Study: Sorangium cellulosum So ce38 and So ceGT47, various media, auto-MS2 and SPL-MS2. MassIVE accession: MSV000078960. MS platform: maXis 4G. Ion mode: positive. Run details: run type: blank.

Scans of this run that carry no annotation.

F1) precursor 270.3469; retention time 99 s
166.1230|4%,
183.1500|30%,
211.1443|100%,
212.1491|15%,
253.1660|12%

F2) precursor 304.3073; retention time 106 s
172.1123|4%,
175.0875|5%,
200.1064|14%,
217.1341|39%,
218.1373|6%,
244.1456|5%,
245.1286|100%,
246.1319|18%,
287.1483|4%

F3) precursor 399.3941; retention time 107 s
158.0931|29%,
175.1189|38%,
197.1290|100%,
225.1240|13%,
269.1263|11%,
271.1776|22%,
311.2075|17%,
357.2144|16%,
382.2085|26%

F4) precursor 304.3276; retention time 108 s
172.1112|3%,
175.0871|6%,
200.1071|7%,
217.1339|31%,
218.1372|5%,
245.1283|100%,
246.1309|14%,
287.1491|5%

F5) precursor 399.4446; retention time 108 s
158.0930|29%,
159.0941|21%,
175.1196|29%,
197.1289|100%,
223.1568|22%,
225.1232|39%,
271.1750|36%,
272.1775|21%,
357.2129|24%,
382.2069|22%

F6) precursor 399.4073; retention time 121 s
157.0098|13%,
158.0925|31%,
175.1195|62%,
197.1278|100%,
198.1326|15%,
225.1227|12%,
250.1170|11%,
269.1239|16%,
271.1756|40%,
357.2103|42%,
382.2056|24%

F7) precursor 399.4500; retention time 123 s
158.0940|19%,
197.1285|100%,
225.1206|18%,
271.1738|55%,
272.1802|18%,
311.2066|30%,
382.2091|44%

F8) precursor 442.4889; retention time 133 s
169.1331|29%,
183.1496|15%,
197.1285|33%,
198.1321|10%,
211.1449|30%,
212.1491|8%,
215.1033|8%,
232.1298|42%,
310.2088|12%,
312.1533|17%,
329.1821|100%,
330.1855|19%,
331.1862|9%,
425.2409|5%

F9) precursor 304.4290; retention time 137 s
175.0862|14%,
216.1467|5%,
217.1335|44%,
218.1379|8%,
244.1475|5%,
245.1288|100%,
246.1324|19%,
287.1530|11%

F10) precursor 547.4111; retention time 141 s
209.0916|17%,
240.1456|31%,
251.1147|44%,
268.1407|91%,
269.1426|20%,
280.1294|22%,
286.1493|23%,
387.2123|18%,
398.1797|17%,
433.2186|63%,
434.2199|16%,
458.2499|35%,
530.2328|100%,
531.2364|20%

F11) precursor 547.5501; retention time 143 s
209.0921|16%,
240.1457|21%,
251.1154|31%,
263.1015|14%,
268.1405|89%,
280.1292|20%,
286.1506|25%,
387.2110|22%,
415.2069|17%,
433.2183|56%,
434.2215|18%,
458.2485|33%,
530.2338|100%,
531.2353|28%

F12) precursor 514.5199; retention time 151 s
167.0816|5%,
175.1191|6%,
212.1400|11%,
215.0845|7%,
230.1489|8%,
237.1337|4%,
243.0785|3%,
244.1285|9%,
255.1452|100%,
256.1479|14%,
257.1543|3%,
272.1718|16%,
472.2169|3%

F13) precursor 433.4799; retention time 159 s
175.1193|36%,
231.1120|100%,
237.1251|13%,
259.1047|21%,
305.1614|41%,
325.6735|17%,
391.1999|19%

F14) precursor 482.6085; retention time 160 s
173.0922|23%,
185.1654|6%,
213.1577|4%,
214.1617|3%,
219.1401|4%,
237.1202|4%,
270.1450|100%,
271.1482|16%,
284.1598|12%

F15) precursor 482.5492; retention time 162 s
173.0928|20%,
185.1660|3%,
213.1591|5%,
270.1449|100%,
271.1477|10%,
272.1517|3%,
284.1592|5%

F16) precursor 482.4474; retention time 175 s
173.0912|39%,
185.1662|9%,
270.1446|100%,
271.1475|19%,
284.1637|6%,
480.2537|5%

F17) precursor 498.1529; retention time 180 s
175.1199|31%,
183.1140|15%,
197.1289|57%,
239.1509|14%,
249.1619|15%,
255.1443|43%,
255.1734|15%,
257.1615|90%,
258.1636|20%,
271.1765|16%,
296.1970|16%,
324.1909|26%,
456.2784|20%,
496.2865|100%

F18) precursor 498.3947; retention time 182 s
158.0927|10%,
175.1190|35%,
197.1290|52%,
198.1325|10%,
214.1547|9%,
215.1397|10%,
225.1256|14%,
255.1441|15%,
257.1609|100%,
258.1643|22%,
274.1864|12%,
456.2860|13%,
481.2759|11%,
496.2871|47%

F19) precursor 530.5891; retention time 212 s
230.1488|8%,
231.1141|23%,
240.1471|7%,
255.1456|100%,
256.1472|21%,
269.1231|9%,
272.1728|21%,
279.1336|14%

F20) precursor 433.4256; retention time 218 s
173.0919|100%,
174.0935|14%,
217.1318|6%,
218.1366|6%,
219.1408|7%,
233.1650|44%,
234.1654|7%,
245.1301|5%,
261.1593|14%,
262.1644|5%,
320.1609|19%

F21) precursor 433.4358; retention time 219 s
173.0924|100%,
174.0947|13%,
233.1648|49%,
234.1687|6%,
245.1275|5%,
261.1612|9%,
320.1622|14%,
321.1637|8%

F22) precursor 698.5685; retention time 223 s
175.1185|7%,
187.0862|8%,
230.1501|8%,
255.1452|100%,
256.1469|19%,
272.1695|21%,
373.2758|6%,
424.1948|6%,
438.2698|6%,
441.2210|8%,
458.2492|15%,
499.3124|9%,
680.3205|7%,
696.3699|7%

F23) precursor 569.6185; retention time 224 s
167.0587|9%,
175.1185|15%,
211.1432|12%,
212.1394|20%,
213.1212|8%,
230.1503|21%,
235.1195|8%,
255.1455|100%,
256.1488|12%,
270.1231|24%,
271.1276|8%,
272.1728|10%,
328.2213|10%,
567.3508|14%

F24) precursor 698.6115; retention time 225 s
230.1518|22%,
244.1276|14%,
255.1449|100%,
272.1725|12%,
356.1684|12%,
441.2227|12%,
458.2518|24%,
695.3088|13%,
696.3696|24%

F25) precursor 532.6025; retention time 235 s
225.0989|31%,
226.1177|24%,
240.1481|34%,
250.0216|26%,
251.1146|50%,
253.0908|40%,
265.1572|22%,
268.1406|96%,
269.1440|46%,
286.1519|30%,
339.2122|32%,
350.1773|37%,
385.2173|100%,
386.2206|29%

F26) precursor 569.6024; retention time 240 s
186.1812|5%,
197.1289|8%,
199.1804|11%,
227.1753|26%,
228.1796|6%,
244.1289|100%,
245.1335|13%,
246.1340|5%,
270.1422|7%,
343.1970|17%,
344.1994|7%

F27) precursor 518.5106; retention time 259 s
147.1136|15%,
225.1582|12%,
229.1175|10%,
231.1128|100%,
232.1177|13%,
233.1692|12%,
242.1844|16%,
259.1093|11%,
260.1107|9%,
260.1966|77%,
294.1792|13%,
343.2015|9%,
407.2653|11%

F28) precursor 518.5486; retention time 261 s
147.1204|8%,
231.1121|100%,
242.1861|25%,
259.1075|24%,
260.1093|8%,
260.1967|68%,
261.1572|7%,
261.1985|20%,
344.1976|12%,
372.1919|10%,
407.2613|7%,
408.2545|11%,
500.2941|8%,
501.2990|7%

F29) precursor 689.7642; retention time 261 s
223.1076|8%,
297.1553|19%,
326.1806|8%,
336.1645|28%,
354.1767|81%,
355.1804|11%,
439.2654|100%,
440.2673|26%,
467.2590|62%,
468.2664|23%,
501.2482|13%,
586.3352|24%,
587.3346|11%,
614.3292|17%

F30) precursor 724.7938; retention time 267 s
181.0974|20%,
187.1441|24%,
209.0918|22%,
213.1578|21%,
217.1336|29%,
263.1413|29%,
305.1602|24%,
348.1668|52%,
360.1882|35%,
365.1931|100%,
445.2176|50%,
564.2900|79%,
627.3232|41%,
628.3297|20%

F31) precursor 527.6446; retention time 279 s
176.0839|4%,
204.0784|5%,
221.1034|45%,
222.1071|11%,
249.0985|100%,
250.1024|10%,
251.1017|3%,
279.1679|6%,
368.1716|3%,
396.1660|17%,
397.1678|4%

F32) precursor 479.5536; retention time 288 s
217.0960|3%,
217.1548|20%,
218.0840|4%,
219.1507|8%,
235.1078|100%,
236.1105|12%,
237.1136|3%,
247.1438|6%,
261.1595|3%,
263.1030|56%,
264.1046|6%,
317.1517|4%,
362.1711|5%

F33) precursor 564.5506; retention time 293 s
169.1340|12%,
188.0710|11%,
197.1287|25%,
198.1338|12%,
205.0982|28%,
233.1281|88%,
234.1314|10%,
261.1233|76%,
360.1916|17%,
368.1602|59%,
369.1630|10%,
465.2112|100%,
466.2135|18%,
467.2199|9%

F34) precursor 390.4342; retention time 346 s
186.0900|18%,
187.0988|4%,
231.1125|100%,
232.1164|13%,
259.1082|5%,
279.1699|9%

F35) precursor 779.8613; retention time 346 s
231.1125|100%,
231.1808|4%,
232.1162|21%,
233.1187|7%,
259.1070|53%,
260.1085|7%,
279.1691|16%,
280.1757|5%,
344.1969|11%,
372.1915|12%,
373.1984|4%,
390.2003|56%,
391.2012|12%,
392.2098|7%

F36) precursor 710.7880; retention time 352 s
183.1507|11%,
240.1703|20%,
268.1667|12%,
269.1679|9%,
351.2034|22%,
379.1957|51%,
380.2005|19%,
464.2853|100%,
465.2887|23%,
492.2802|85%,
493.2819|19%,
563.3521|20%,
591.3447|19%,
592.3539|11%

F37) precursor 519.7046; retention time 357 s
233.1650|11%,
261.1598|100%,
262.1625|20%

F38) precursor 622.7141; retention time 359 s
201.1234|49%,
229.1179|75%,
230.1213|7%,
254.1533|4%,
272.1605|11%,
279.1700|19%,
284.1213|5%,
326.1343|7%,
344.0995|6%,
344.1445|100%,
345.1464|11%,
346.1500|9%,
429.2327|9%,
457.2304|10%

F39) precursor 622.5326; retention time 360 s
201.1232|34%,
229.1180|36%,
239.1754|6%,
272.1595|10%,
311.1767|6%,
326.1326|7%,
344.1446|100%,
345.1466|16%,
429.2330|5%

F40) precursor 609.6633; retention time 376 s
183.1499|23%,
211.1439|22%,
225.1226|13%,
240.1708|63%,
268.1656|27%,
328.2222|53%,
351.2010|52%,
352.2066|18%,
379.1964|96%,
380.2015|18%,
385.2434|22%,
464.2852|100%,
465.2875|25%,
492.2790|34%

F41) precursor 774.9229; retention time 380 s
187.1079|8%,
229.1179|45%,
230.1205|10%,
247.1445|19%,
300.1929|10%,
331.1635|10%,
376.1852|100%,
377.1889|34%,
447.2617|9%,
475.2526|93%,
476.2570|29%,
477.2590|8%,
588.3403|17%,
589.3388|11%

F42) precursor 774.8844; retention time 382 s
187.1073|12%,
201.1227|7%,
229.1181|26%,
230.1207|10%,
247.1444|13%,
300.1906|11%,
331.1627|9%,
376.1855|100%,
377.1878|21%,
388.2224|7%,
475.2530|87%,
476.2559|19%,
588.3373|21%,
589.3433|11%

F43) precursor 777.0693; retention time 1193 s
223.0629|27%,
267.0013|20%,
281.0499|22%,
297.0829|18%,
299.0605|16%,
341.0167|28%,
355.0691|100%,
356.0684|30%,
357.0660|25%,
359.0265|26%,
371.0994|38%,
372.0984|13%,
429.0866|23%,
445.1170|13%

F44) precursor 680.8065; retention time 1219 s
439.2014|12%,
495.2631|35%,
496.2667|23%,
497.2681|10%,
551.3248|100%,
552.3293|28%,
553.3290|5%,
607.3887|48%,
608.3896|26%,
609.3976|10%,
663.4504|46%,
664.4550|15%,
665.4644|6%
